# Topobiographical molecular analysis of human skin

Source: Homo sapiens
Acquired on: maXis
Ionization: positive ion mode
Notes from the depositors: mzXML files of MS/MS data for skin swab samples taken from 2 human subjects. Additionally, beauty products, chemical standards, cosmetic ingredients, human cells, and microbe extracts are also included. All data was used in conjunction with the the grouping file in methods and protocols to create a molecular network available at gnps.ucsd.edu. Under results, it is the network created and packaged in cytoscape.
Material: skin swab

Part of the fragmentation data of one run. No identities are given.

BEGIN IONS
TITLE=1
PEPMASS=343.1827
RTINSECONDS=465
105.0342 62
106.0391 13
118.9786 8
131.0717 7
135.1180 7
139.1132 8
141.1208 8
163.0757 100
164.0801 19
165.0800 7
199.0905 7
213.0749 7
218.0375 10
233.1801 9
279.8853 8
302.1346 7
302.6852 8
321.2110 13
339.2235 5
341.1872 11
341.2937 15
END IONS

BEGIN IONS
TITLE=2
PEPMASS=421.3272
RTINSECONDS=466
105.0440 48
105.0664 50
109.1011 45
125.8995 64
132.9932 43
140.9839 43
146.9864 52
163.0806 100
181.0500 43
200.0905 55
203.1824 43
213.1736 59
223.0929 48
229.1684 50
235.1334 45
242.0188 43
242.0497 48
257.2280 48
275.2808 43
337.1118 43
339.1797 86
377.3213 43
380.1887 52
399.2521 43
405.3299 43
419.2215 59
419.2859 77
419.3625 45
END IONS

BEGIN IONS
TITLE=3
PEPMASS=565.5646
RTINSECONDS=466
91.0563 6
95.0846 6
105.0684 10
107.0830 9
116.0322 6
121.1006 9
122.0694 5
135.0787 6
135.1180 5
143.1085 8
153.1066 5
181.1971 5
185.1504 9
185.1906 5
199.1659 8
207.1333 7
213.1856 7
227.2015 11
242.1857 5
247.2428 24
248.2393 10
265.2517 100
266.1484 8
266.2564 8
283.2619 43
284.2636 11
285.2697 12
309.2768 30
310.2847 12
507.5085 5
523.4193 9
529.4997 12
530.5015 9
547.5125 15
548.5153 6
563.3886 9
END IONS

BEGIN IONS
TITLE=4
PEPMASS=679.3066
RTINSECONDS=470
337.1046 35
338.1072 19
365.1348 100
366.1400 16
END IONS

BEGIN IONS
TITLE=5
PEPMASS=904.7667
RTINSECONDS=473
104.0600 34
115.1175 43
117.0941 36
121.1005 41
133.0850 50
173.1528 100
231.1352 36
231.1971 34
233.1786 36
253.0928 36
255.2261 34
279.2238 39
283.1481 36
289.2378 38
312.1677 45
337.1049 39
365.1311 32
383.1800 41
425.1292 34
429.2675 39
449.3279 64
479.3310 68
481.2724 39
579.4278 38
608.1869 34
617.3317 38
622.4703 36
726.3893 36
749.5446 34
762.5015 36
838.5625 36
856.5300 39
889.6794 29
901.6108 30
901.6921 32
902.1028 36
END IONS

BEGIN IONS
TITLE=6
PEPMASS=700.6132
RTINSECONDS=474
111.0788 25
125.0005 41
133.0849 28
134.0869 24
163.0761 38
168.1057 26
175.1357 25
175.1541 24
177.1106 26
181.1250 25
184.0736 100
189.0039 27
199.1214 23
209.0540 24
217.1254 28
231.1231 22
262.2494 24
265.1651 24
274.1766 26
291.8663 28
320.9693 24
328.2558 26
343.1532 51
349.2631 22
365.1241 22
389.2522 27
396.3692 26
397.2437 22
402.2296 24
440.2955 26
459.2805 24
645.5040 23
663.5161 24
683.5300 85
684.5354 38
698.5012 37
END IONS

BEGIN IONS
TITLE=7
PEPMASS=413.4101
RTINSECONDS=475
95.0474 9
107.0846 19
119.0870 20
121.1036 9
123.1196 11
131.0877 10
133.0985 11
144.0840 10
147.1157 16
151.1081 10
157.0995 10
159.1191 14
160.1196 19
161.1328 15
178.1800 10
191.1409 12
199.1573 11
201.1610 15
203.1749 11
213.1640 19
221.2291 10
227.1759 15
231.1710 12
235.2450 10
241.2065 12
245.2183 10
247.2417 12
299.2667 10
300.2823 12
339.3093 10
353.3203 11
387.7549 12
395.3683 86
396.3677 30
397.3818 26
411.3606 100
END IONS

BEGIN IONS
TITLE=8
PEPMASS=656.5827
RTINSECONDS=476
107.0835 19
110.1065 16
117.0927 16
123.0754 15
125.1265 19
133.0832 47
134.1007 17
177.1113 31
179.0463 16
194.1307 20
207.1006 18
224.1573 15
237.2173 16
243.1720 16
252.1319 17
257.1322 16
266.1664 15
308.1790 16
309.1849 17
313.2751 15
317.1972 15
342.6799 17
354.2151 16
356.1111 15
357.3429 16
358.3321 17
397.2274 15
415.2492 22
426.0149 15
465.3495 20
478.2366 16
501.3950 15
639.5004 100
640.5079 86
641.5005 18
654.5405 19
END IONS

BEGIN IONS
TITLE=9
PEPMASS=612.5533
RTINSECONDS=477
91.0525 7
111.1177 6
119.0827 6
127.1408 7
133.0871 12
141.1138 7
171.1095 7
177.1127 26
187.1088 8
221.1342 9
279.2104 7
285.2820 8
299.7176 7
313.3068 12
314.3089 7
318.2748 10
321.2899 7
322.3029 8
337.3053 7
353.2504 7
357.3295 9
358.3323 7
371.2321 9
416.3442 7
423.3353 10
446.8385 8
462.4119 7
465.4226 7
507.4282 11
555.3923 8
571.2579 7
580.5242 7
595.4783 100
596.4816 24
597.4942 9
609.3199 7
END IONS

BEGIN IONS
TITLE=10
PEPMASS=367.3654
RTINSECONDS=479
133.1010 4
145.1001 8
159.1174 7
365.1364 100
END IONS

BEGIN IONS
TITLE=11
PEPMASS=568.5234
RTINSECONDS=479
123.0866 6
133.0875 9
141.1068 6
141.1611 6
167.1790 6
169.1902 5
177.1093 9
178.1095 5
194.1280 6
205.1510 5
210.1652 5
221.1421 5
225.2513 7
228.1943 7
229.1504 6
247.1715 5
251.0787 5
262.2495 5
270.3087 5
285.2666 6
294.2831 6
297.2444 6
313.3105 9
327.1999 18
328.1933 6
337.2981 5
354.9979 5
356.3140 6
357.3362 11
418.0704 6
477.3937 5
524.0539 5
533.5184 7
551.4505 100
552.4537 39
566.8659 7
END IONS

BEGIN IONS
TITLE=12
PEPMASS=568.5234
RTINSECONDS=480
95.0494 8
107.0822 13
129.0898 8
133.0862 15
151.0740 8
155.1680 8
177.1086 8
179.1156 8
181.0420 8
186.1174 8
205.1083 14
207.1522 8
246.1503 8
248.1571 8
263.2679 8
269.2728 9
279.2357 9
300.2066 9
309.1922 10
313.3101 18
327.2000 21
328.2017 10
341.9222 9
357.3362 25
358.3407 8
366.6949 10
393.3072 8
449.3535 8
463.4029 9
523.4206 8
526.3230 10
547.3154 12
547.3480 10
551.4517 100
552.4574 69
553.4552 12
END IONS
